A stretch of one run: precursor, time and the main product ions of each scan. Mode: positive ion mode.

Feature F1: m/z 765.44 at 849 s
mz | 765.44 | 733.41 | 669.36 | 471.26 | 439.24 | 343.19 | 331.21 | 263.19 | 225.11 | 193.17 | 179.15 | 175.16 | 169.10 | 161.15 | 155.13 | 149.15 | 145.16 | 139.14 | 137.12 | 125.16 | 123.15 | 109.18 | 105.15 | 99.13 | 95.13 | 71.15
I | 20 | 7 | 5 | 9 | 15 | 9 | 24 | 100 | 5 | 5 | 22 | 5 | 4 | 5 | 4 | 16 | 5 | 16 | 57 | 8 | 18 | 15 | 3 | 5 | 5 | 9

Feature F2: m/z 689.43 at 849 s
mz | 625.37 | 593.35 | 395.25 | 363.23 | 331.21 | 263.19 | 245.19 | 219.18 | 191.15 | 179.15 | 163.17 | 159.17 | 151.17 | 149.15 | 139.14 | 137.12 | 135.15 | 123.15 | 109.14 | 93.15 | 81.16 | 71.15
I | 21 | 16 | 13 | 19 | 91 | 100 | 9 | 7 | 9 | 54 | 7 | 13 | 14 | 40 | 27 | 56 | 20 | 44 | 32 | 9 | 5 | 19

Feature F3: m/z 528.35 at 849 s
mz | 528.35 | 510.34 | 280.20 | 252.17 | 226.16 | 186.14 | 172.13 | 144.14 | 131.15 | 105.15 | 91.14
I | 14 | 12 | 4 | 6 | 8 | 21 | 100 | 10 | 4 | 6 | 4

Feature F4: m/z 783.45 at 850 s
mz | 783.45 | 751.42 | 721.45 | 689.42 | 669.36 | 657.40 | 625.37 | 593.35 | 471.26 | 407.22 | 395.25 | 375.19 | 363.23 | 351.23 | 333.22 | 331.21 | 319.21 | 264.20 | 263.19 | 247.16 | 245.19 | 193.17 | 183.11 | 179.16 | 153.11 | 151.13 | 149.15 | 139.14 | 137.12 | 135.14 | 125.16 | 123.15 | 111.16 | 109.14 | 107.16 | 99.13
I | 29 | 9 | 30 | 17 | 11 | 21 | 24 | 20 | 9 | 28 | 8 | 12 | 20 | 8 | 11 | 38 | 12 | 17 | 100 | 10 | 10 | 9 | 8 | 25 | 16 | 14 | 18 | 21 | 59 | 10 | 14 | 24 | 8 | 22 | 10 | 15

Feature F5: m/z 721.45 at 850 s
mz | 721.45 | 689.42 | 657.40 | 625.37 | 607.36 | 593.35 | 401.24 | 395.26 | 363.23 | 331.21 | 319.21 | 263.19 | 245.19 | 235.17 | 219.18 | 193.17 | 179.16 | 177.18 | 175.16 | 167.16 | 165.14 | 161.15 | 153.15 | 151.13 | 149.15 | 145.16 | 139.14 | 137.12 | 135.15 | 125.16 | 123.15 | 111.16 | 109.18 | 99.13 | 95.13 | 71.15
I | 37 | 19 | 27 | 28 | 11 | 27 | 9 | 15 | 28 | 70 | 10 | 100 | 12 | 9 | 9 | 15 | 50 | 8 | 12 | 11 | 10 | 15 | 15 | 18 | 34 | 9 | 27 | 71 | 23 | 19 | 50 | 14 | 31 | 27 | 11 | 14

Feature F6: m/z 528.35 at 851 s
mz | 528.35 | 510.34 | 492.33 | 322.20 | 304.19 | 294.21 | 280.20 | 278.18 | 252.17 | 240.17 | 238.16 | 226.16 | 214.16 | 212.15 | 200.15 | 186.14 | 172.13 | 157.16 | 144.14 | 133.17 | 121.17 | 119.16 | 105.15 | 95.17 | 93.16 | 81.16
I | 17 | 13 | 5 | 3 | 3 | 2 | 4 | 4 | 7 | 4 | 3 | 7 | 5 | 5 | 4 | 17 | 100 | 4 | 9 | 3 | 2 | 4 | 5 | 2 | 4 | 2

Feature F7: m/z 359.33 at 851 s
mz | 341.32 | 285.30 | 267.30 | 249.29 | 137.20 | 123.19 | 111.19 | 109.18 | 97.18 | 95.17 | 85.19 | 81.16 | 67.16
I | 100 | 16 | 84 | 10 | 11 | 17 | 13 | 30 | 20 | 45 | 23 | 20 | 4

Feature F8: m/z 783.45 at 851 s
mz | 783.45 | 721.45 | 689.42 | 669.36 | 657.40 | 625.37 | 593.35 | 407.22 | 395.25 | 375.19 | 363.23 | 351.23 | 333.22 | 331.21 | 319.21 | 264.20 | 263.19 | 247.16 | 245.19 | 193.17 | 191.15 | 183.11 | 179.16 | 153.11 | 151.13 | 149.15 | 139.14 | 137.12 | 135.14 | 125.16 | 123.15 | 113.13 | 109.14 | 107.16 | 99.13 | 71.15
I | 27 | 27 | 15 | 10 | 19 | 20 | 18 | 26 | 8 | 12 | 18 | 8 | 11 | 37 | 12 | 16 | 100 | 10 | 10 | 9 | 8 | 8 | 26 | 18 | 14 | 18 | 20 | 60 | 10 | 14 | 24 | 9 | 23 | 10 | 15 | 8

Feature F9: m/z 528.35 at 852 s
mz | 528.35 | 510.34 | 492.33 | 322.20 | 304.19 | 294.21 | 280.19 | 278.18 | 252.17 | 240.17 | 238.16 | 226.16 | 214.16 | 212.15 | 200.15 | 187.14 | 186.14 | 173.13 | 172.13 | 159.17 | 157.16 | 144.14 | 133.17 | 131.15 | 119.16 | 107.16 | 105.15 | 95.17 | 93.16 | 91.14 | 81.16
I | 16 | 14 | 5 | 3 | 3 | 2 | 4 | 4 | 7 | 4 | 3 | 7 | 5 | 4 | 4 | 2 | 18 | 12 | 100 | 3 | 3 | 9 | 3 | 3 | 4 | 4 | 5 | 3 | 3 | 3 | 2

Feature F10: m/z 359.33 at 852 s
mz | 341.32 | 267.30 | 151.21 | 137.20 | 123.19 | 111.19 | 109.18 | 97.18 | 95.17 | 81.16 | 71.19 | 67.16
I | 100 | 87 | 4 | 10 | 17 | 14 | 29 | 24 | 52 | 29 | 20 | 6

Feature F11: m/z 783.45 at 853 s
mz | 783.45 | 721.45 | 689.42 | 669.36 | 657.40 | 625.37 | 593.35 | 407.22 | 375.19 | 363.23 | 351.23 | 333.22 | 331.21 | 319.21 | 263.19 | 247.16 | 245.19 | 193.17 | 191.15 | 183.11 | 179.16 | 153.11 | 151.13 | 149.15 | 147.18 | 139.14 | 137.12 | 135.14 | 133.17 | 125.16 | 123.15 | 113.13 | 111.16 | 109.14 | 107.16 | 99.13
I | 25 | 24 | 13 | 8 | 17 | 17 | 15 | 25 | 12 | 19 | 8 | 12 | 37 | 12 | 100 | 11 | 11 | 10 | 9 | 8 | 26 | 18 | 16 | 18 | 8 | 22 | 64 | 11 | 10 | 15 | 25 | 9 | 9 | 24 | 10 | 16

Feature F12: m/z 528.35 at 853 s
mz | 528.35 | 510.34 | 492.33 | 304.19 | 294.21 | 280.20 | 278.18 | 252.17 | 240.17 | 238.16 | 226.16 | 214.16 | 212.15 | 200.15 | 186.14 | 172.13 | 157.16 | 145.16 | 144.14 | 131.15 | 119.16 | 105.15 | 93.16 | 81.16
I | 15 | 12 | 5 | 3 | 2 | 3 | 3 | 6 | 3 | 3 | 7 | 5 | 4 | 4 | 18 | 100 | 4 | 4 | 10 | 4 | 4 | 5 | 4 | 2

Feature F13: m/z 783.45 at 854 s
mz | 783.45 | 721.45 | 689.42 | 657.40 | 625.37 | 593.35 | 407.22 | 375.19 | 363.23 | 333.22 | 331.21 | 319.21 | 263.19 | 247.17 | 245.19 | 193.17 | 191.15 | 183.11 | 179.16 | 175.16 | 153.11 | 151.13 | 149.16 | 147.18 | 139.14 | 137.12 | 135.14 | 133.17 | 125.16 | 123.15 | 113.13 | 111.16 | 109.14 | 107.16 | 99.13 | 71.15
I | 26 | 25 | 13 | 16 | 16 | 14 | 25 | 12 | 17 | 11 | 39 | 12 | 100 | 11 | 12 | 12 | 8 | 9 | 27 | 9 | 21 | 16 | 21 | 9 | 25 | 68 | 13 | 9 | 15 | 27 | 9 | 9 | 27 | 10 | 18 | 9

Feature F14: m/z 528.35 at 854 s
mz | 528.35 | 510.34 | 278.18 | 252.17 | 226.16 | 212.15 | 186.14 | 172.13 | 144.14 | 131.15 | 119.16 | 105.15 | 81.16
I | 16 | 10 | 3 | 6 | 9 | 5 | 17 | 100 | 9 | 4 | 4 | 7 | 3

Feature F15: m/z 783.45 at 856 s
mz | 783.45 | 721.45 | 689.42 | 669.36 | 657.40 | 625.37 | 593.35 | 407.22 | 375.19 | 363.23 | 333.22 | 331.21 | 319.21 | 263.19 | 247.16 | 245.19 | 193.17 | 191.15 | 183.11 | 179.16 | 175.16 | 161.15 | 153.11 | 151.13 | 149.15 | 147.18 | 139.14 | 137.12 | 135.14 | 133.17 | 125.16 | 123.15 | 111.16 | 109.14 | 107.16 | 99.13
I | 26 | 25 | 13 | 9 | 16 | 16 | 15 | 21 | 11 | 17 | 11 | 35 | 13 | 100 | 10 | 10 | 11 | 9 | 8 | 28 | 9 | 9 | 19 | 15 | 21 | 9 | 23 | 64 | 12 | 9 | 13 | 25 | 10 | 27 | 12 | 15

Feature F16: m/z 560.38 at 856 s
mz | 560.38 | 510.34 | 319.26 | 265.23 | 225.20 | 213.20 | 210.17 | 199.19 | 190.13 | 185.18 | 176.12 | 173.18 | 170.15 | 162.15 | 161.15 | 157.16 | 148.14 | 145.16 | 143.15 | 134.12 | 132.15 | 130.13 | 121.17 | 119.16 | 109.18 | 105.15 | 95.17 | 93.16 | 81.16 | 67.16
I | 100 | 4 | 4 | 3 | 2 | 3 | 3 | 5 | 6 | 6 | 3 | 5 | 6 | 22 | 2 | 10 | 6 | 12 | 9 | 33 | 21 | 24 | 5 | 13 | 5 | 16 | 6 | 12 | 10 | 2

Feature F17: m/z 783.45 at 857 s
mz | 783.45 | 721.45 | 689.42 | 669.36 | 657.40 | 625.37 | 593.35 | 407.22 | 375.19 | 363.23 | 333.22 | 331.21 | 319.21 | 263.19 | 247.16 | 245.19 | 193.17 | 191.15 | 183.11 | 179.15 | 175.16 | 161.15 | 155.13 | 153.11 | 151.13 | 149.15 | 139.14 | 137.12 | 135.14 | 133.17 | 125.16 | 123.15 | 113.13 | 109.14 | 99.13 | 71.15
I | 29 | 29 | 14 | 7 | 14 | 17 | 13 | 22 | 12 | 16 | 11 | 38 | 12 | 100 | 9 | 11 | 11 | 9 | 9 | 29 | 9 | 8 | 8 | 19 | 15 | 22 | 23 | 67 | 13 | 8 | 14 | 29 | 10 | 27 | 18 | 9

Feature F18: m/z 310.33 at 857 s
mz | 310.33 | 293.31 | 184.22 | 135.18 | 114.16 | 111.16 | 97.18 | 95.17 | 83.18 | 69.17
I | 100 | 19 | 4 | 5 | 8 | 6 | 11 | 9 | 13 | 8

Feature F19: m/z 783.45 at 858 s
mz | 783.45 | 751.42 | 721.45 | 689.42 | 657.40 | 625.37 | 593.35 | 407.22 | 395.25 | 375.19 | 363.23 | 351.23 | 333.22 | 331.21 | 263.19 | 247.17 | 245.19 | 219.18 | 193.17 | 191.15 | 179.16 | 177.14 | 161.15 | 155.13 | 153.11 | 151.13 | 149.16 | 139.14 | 137.12 | 135.14 | 125.17 | 123.15 | 113.13 | 109.14 | 107.16 | 99.13
I | 29 | 7 | 26 | 13 | 15 | 16 | 13 | 20 | 7 | 11 | 14 | 7 | 9 | 32 | 100 | 8 | 9 | 7 | 12 | 9 | 26 | 8 | 7 | 6 | 18 | 16 | 18 | 21 | 60 | 10 | 14 | 23 | 9 | 25 | 9 | 17

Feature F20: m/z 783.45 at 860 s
mz | 783.45 | 721.45 | 689.42 | 657.40 | 625.37 | 593.35 | 407.22 | 375.19 | 363.23 | 333.22 | 331.21 | 319.21 | 263.19 | 247.16 | 245.19 | 193.17 | 191.15 | 179.16 | 175.16 | 161.15 | 155.13 | 153.11 | 151.13 | 149.15 | 147.18 | 139.14 | 137.12 | 135.14 | 133.17 | 125.16 | 123.15 | 111.16 | 109.14 | 107.16 | 99.13 | 71.15
I | 30 | 31 | 16 | 16 | 19 | 15 | 21 | 13 | 16 | 11 | 38 | 11 | 100 | 12 | 11 | 12 | 10 | 32 | 8 | 9 | 8 | 23 | 18 | 21 | 11 | 24 | 69 | 14 | 11 | 16 | 30 | 11 | 26 | 11 | 20 | 9

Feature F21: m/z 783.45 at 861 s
mz | 783.45 | 751.42 | 721.45 | 689.43 | 669.36 | 657.40 | 625.37 | 593.35 | 407.22 | 375.19 | 363.23 | 333.23 | 331.21 | 263.19 | 245.19 | 219.18 | 193.17 | 191.15 | 183.11 | 179.16 | 175.16 | 167.16 | 161.15 | 153.11 | 151.13 | 149.16 | 141.15 | 139.14 | 137.12 | 135.14 | 125.16 | 123.15 | 113.13 | 109.14 | 99.13 | 71.15
I | 25 | 7 | 28 | 16 | 8 | 15 | 15 | 12 | 17 | 11 | 18 | 10 | 33 | 100 | 9 | 7 | 11 | 11 | 8 | 28 | 8 | 7 | 7 | 20 | 15 | 21 | 8 | 20 | 66 | 10 | 14 | 25 | 8 | 24 | 16 | 8

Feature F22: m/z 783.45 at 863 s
mz | 783.45 | 751.42 | 721.45 | 689.42 | 669.36 | 657.40 | 625.37 | 593.35 | 407.22 | 363.23 | 351.23 | 333.22 | 331.21 | 263.19 | 245.19 | 219.18 | 193.17 | 191.15 | 183.11 | 181.13 | 179.15 | 175.16 | 167.16 | 159.17 | 153.11 | 151.13 | 149.15 | 139.14 | 137.12 | 135.14 | 125.16 | 123.15 | 113.13 | 109.18 | 99.13 | 71.15
I | 30 | 9 | 31 | 14 | 8 | 18 | 17 | 16 | 22 | 17 | 6 | 12 | 34 | 100 | 11 | 9 | 9 | 8 | 10 | 6 | 25 | 8 | 7 | 8 | 21 | 16 | 23 | 23 | 64 | 12 | 17 | 26 | 10 | 26 | 23 | 10

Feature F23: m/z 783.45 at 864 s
mz | 783.45 | 751.42 | 721.45 | 689.42 | 669.36 | 657.40 | 625.37 | 593.34 | 407.22 | 375.19 | 363.23 | 333.22 | 331.21 | 263.19 | 245.19 | 225.11 | 219.17 | 193.17 | 191.15 | 183.11 | 179.15 | 177.14 | 165.14 | 161.15 | 153.11 | 149.15 | 141.15 | 139.14 | 137.12 | 135.14 | 125.16 | 123.15 | 111.15 | 109.14 | 99.13 | 71.15
I | 36 | 7 | 30 | 20 | 8 | 17 | 16 | 14 | 21 | 8 | 16 | 9 | 36 | 100 | 12 | 6 | 8 | 12 | 8 | 9 | 24 | 10 | 8 | 7 | 20 | 23 | 6 | 21 | 75 | 11 | 18 | 24 | 10 | 25 | 15 | 8

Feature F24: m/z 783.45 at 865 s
mz | 783.45 | 721.45 | 689.42 | 669.36 | 657.40 | 625.37 | 593.35 | 407.22 | 363.23 | 333.22 | 331.21 | 263.19 | 245.18 | 225.11 | 219.18 | 207.14 | 193.17 | 191.15 | 189.14 | 183.11 | 179.16 | 177.14 | 161.15 | 153.11 | 149.15 | 141.15 | 139.14 | 137.12 | 133.17 | 125.16 | 123.15 | 119.16 | 113.13 | 109.18 | 99.13 | 71.15
I | 40 | 31 | 14 | 8 | 19 | 20 | 12 | 21 | 12 | 9 | 34 | 100 | 10 | 6 | 8 | 8 | 12 | 10 | 6 | 6 | 26 | 9 | 9 | 21 | 23 | 6 | 26 | 66 | 11 | 18 | 27 | 7 | 10 | 28 | 19 | 7

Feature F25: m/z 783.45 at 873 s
mz | 783.45 | 721.45 | 689.42 | 657.40 | 625.37 | 593.35 | 471.27 | 407.22 | 375.19 | 363.23 | 333.22 | 331.21 | 263.19 | 247.17 | 225.11 | 203.18 | 193.17 | 191.15 | 189.14 | 183.11 | 179.15 | 177.14 | 167.16 | 161.15 | 153.11 | 151.13 | 149.15 | 139.14 | 137.12 | 135.14 | 125.16 | 123.15 | 113.13 | 109.18 | 99.13 | 71.15
I | 32 | 26 | 15 | 16 | 15 | 16 | 5 | 18 | 9 | 17 | 10 | 33 | 100 | 11 | 8 | 8 | 8 | 8 | 6 | 9 | 28 | 9 | 6 | 7 | 18 | 16 | 20 | 24 | 64 | 10 | 16 | 23 | 8 | 26 | 16 | 8

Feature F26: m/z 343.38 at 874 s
mz | 325.37 | 167.23 | 153.22 | 139.21 | 125.20 | 111.19 | 97.18 | 85.19 | 83.18 | 71.19 | 69.17
I | 3 | 5 | 6 | 13 | 32 | 64 | 100 | 23 | 69 | 15 | 24

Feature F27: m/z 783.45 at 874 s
mz | 783.45 | 721.45 | 689.42 | 669.36 | 657.40 | 625.37 | 593.35 | 407.22 | 375.19 | 363.23 | 333.22 | 331.21 | 319.21 | 263.19 | 247.16 | 245.19 | 219.18 | 193.17 | 191.15 | 179.15 | 175.16 | 161.15 | 153.11 | 151.13 | 149.15 | 139.14 | 137.12 | 135.14 | 133.17 | 125.16 | 123.15 | 113.13 | 109.14 | 107.16 | 99.13 | 71.15
I | 29 | 29 | 14 | 8 | 18 | 18 | 15 | 21 | 11 | 18 | 11 | 38 | 11 | 100 | 11 | 10 | 8 | 11 | 9 | 25 | 8 | 9 | 19 | 17 | 20 | 23 | 64 | 11 | 8 | 16 | 25 | 9 | 25 | 10 | 15 | 8

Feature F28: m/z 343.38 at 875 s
mz | 181.24 | 167.23 | 153.22 | 139.21 | 125.20 | 113.21 | 111.19 | 99.20 | 97.18 | 85.19 | 83.18 | 71.19 | 69.17
I | 2 | 4 | 7 | 14 | 33 | 5 | 65 | 9 | 100 | 25 | 69 | 14 | 30

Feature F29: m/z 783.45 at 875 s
mz | 783.45 | 721.45 | 689.42 | 669.36 | 657.40 | 625.37 | 593.35 | 407.22 | 395.25 | 375.19 | 363.23 | 333.22 | 331.21 | 319.21 | 263.19 | 247.16 | 245.19 | 193.17 | 191.15 | 183.11 | 179.16 | 155.13 | 153.11 | 151.13 | 149.15 | 147.18 | 139.14 | 137.12 | 135.14 | 133.17 | 125.16 | 123.15 | 113.13 | 109.14 | 107.16 | 99.13
I | 29 | 26 | 13 | 8 | 15 | 16 | 14 | 24 | 8 | 11 | 17 | 12 | 38 | 11 | 100 | 10 | 10 | 10 | 8 | 8 | 25 | 8 | 18 | 17 | 17 | 9 | 22 | 59 | 12 | 9 | 15 | 26 | 9 | 23 | 11 | 17

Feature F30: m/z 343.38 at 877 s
mz | 181.24 | 167.23 | 139.21 | 125.20 | 111.19 | 99.20 | 97.18 | 85.19 | 83.18 | 69.17
I | 3 | 4 | 15 | 36 | 66 | 8 | 100 | 25 | 72 | 29

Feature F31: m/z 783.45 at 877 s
mz | 783.45 | 751.42 | 721.45 | 689.42 | 657.40 | 625.37 | 593.35 | 407.22 | 395.25 | 375.19 | 363.23 | 333.22 | 331.21 | 263.19 | 245.19 | 219.18 | 203.19 | 193.17 | 191.15 | 183.11 | 179.15 | 177.14 | 165.14 | 161.15 | 155.13 | 153.11 | 149.15 | 139.14 | 137.12 | 135.14 | 125.16 | 123.15 | 111.16 | 109.18 | 99.13 | 71.15
I | 31 | 8 | 29 | 14 | 17 | 14 | 12 | 18 | 6 | 10 | 17 | 11 | 28 | 100 | 8 | 9 | 8 | 15 | 10 | 9 | 31 | 10 | 7 | 10 | 8 | 17 | 18 | 21 | 71 | 12 | 12 | 32 | 9 | 27 | 17 | 7

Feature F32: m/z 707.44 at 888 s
mz | 707.43 | 675.41 | 643.38 | 413.26 | 401.26 | 399.25 | 381.24 | 369.24 | 349.22 | 333.22 | 331.21 | 285.19 | 263.19 | 245.18 | 239.16 | 207.14 | 187.14 | 179.15 | 175.16 | 161.15 | 155.13 | 149.15 | 139.14 | 137.12 | 135.14 | 131.14 | 127.14 | 123.15 | 117.13 | 111.16 | 109.18 | 107.16 | 99.13 | 95.13 | 85.15 | 75.14
I | 41 | 26 | 28 | 21 | 14 | 12 | 57 | 8 | 24 | 8 | 23 | 11 | 100 | 7 | 9 | 18 | 7 | 65 | 7 | 7 | 35 | 20 | 9 | 16 | 15 | 15 | 28 | 15 | 6 | 8 | 22 | 12 | 18 | 14 | 9 | 12

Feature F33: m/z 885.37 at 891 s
mz | 885.36 | 807.32 | 767.29 | 729.27 | 689.24 | 649.21 | 611.20 | 571.17 | 495.14 | 455.11 | 377.07 | 337.04 | 313.22 | 119.16 | 91.14
I | 88 | 6 | 8 | 4 | 13 | 11 | 3 | 6 | 6 | 6 | 11 | 3 | 2 | 100 | 18

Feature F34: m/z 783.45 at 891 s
mz | 783.45 | 751.42 | 721.45 | 689.42 | 657.40 | 625.37 | 593.35 | 407.22 | 395.26 | 363.23 | 333.22 | 331.21 | 263.19 | 245.19 | 219.18 | 207.14 | 203.19 | 193.17 | 183.11 | 179.15 | 177.14 | 165.14 | 159.17 | 155.13 | 153.11 | 149.15 | 145.16 | 139.14 | 137.12 | 135.14 | 125.16 | 123.15 | 113.13 | 109.14 | 99.13 | 71.15
I | 30 | 8 | 25 | 12 | 15 | 16 | 11 | 18 | 6 | 14 | 8 | 34 | 100 | 11 | 8 | 6 | 6 | 10 | 7 | 26 | 8 | 7 | 8 | 8 | 17 | 19 | 7 | 21 | 61 | 12 | 15 | 26 | 8 | 27 | 16 | 10

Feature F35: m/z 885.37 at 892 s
mz | 885.36 | 807.32 | 767.28 | 689.24 | 649.21 | 571.16 | 495.14 | 455.11 | 377.07 | 337.04 | 313.22 | 119.16 | 91.14
I | 85 | 6 | 7 | 9 | 7 | 5 | 6 | 7 | 11 | 3 | 2 | 100 | 18

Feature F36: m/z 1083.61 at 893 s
mz | 1083.60 | 1065.59 | 1051.58 | 1039.61 | 1021.60 | 1003.59 | 989.58 | 263.19
I | 100 | 4 | 7 | 14 | 76 | 3 | 6 | 2

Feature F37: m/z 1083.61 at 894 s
mz | 1083.60 | 1065.60 | 1039.62 | 1021.60 | 1003.59
I | 100 | 5 | 13 | 80 | 4

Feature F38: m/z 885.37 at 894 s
mz | 885.36 | 807.32 | 689.24 | 495.14 | 119.16 | 91.14
I | 87 | 7 | 9 | 5 | 100 | 19

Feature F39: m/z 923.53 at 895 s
mz | 923.53 | 879.54 | 861.53 | 263.19
I | 100 | 22 | 73 | 2

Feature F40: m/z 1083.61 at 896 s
mz | 1083.60 | 1065.60 | 1039.62 | 1021.60 | 1003.59 | 263.19
I | 100 | 4 | 14 | 85 | 5 | 2

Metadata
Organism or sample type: Streptomyces sp.
This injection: time: 12 days; medium: SM10; method: positive mode LC-MS/MS; material: culture supernatant and cell pellet extract; strain: SCSIO 001680 (strain 63)
Project: Streptomyces sp. SCSIO 001680 associated with nudibranch
MassIVE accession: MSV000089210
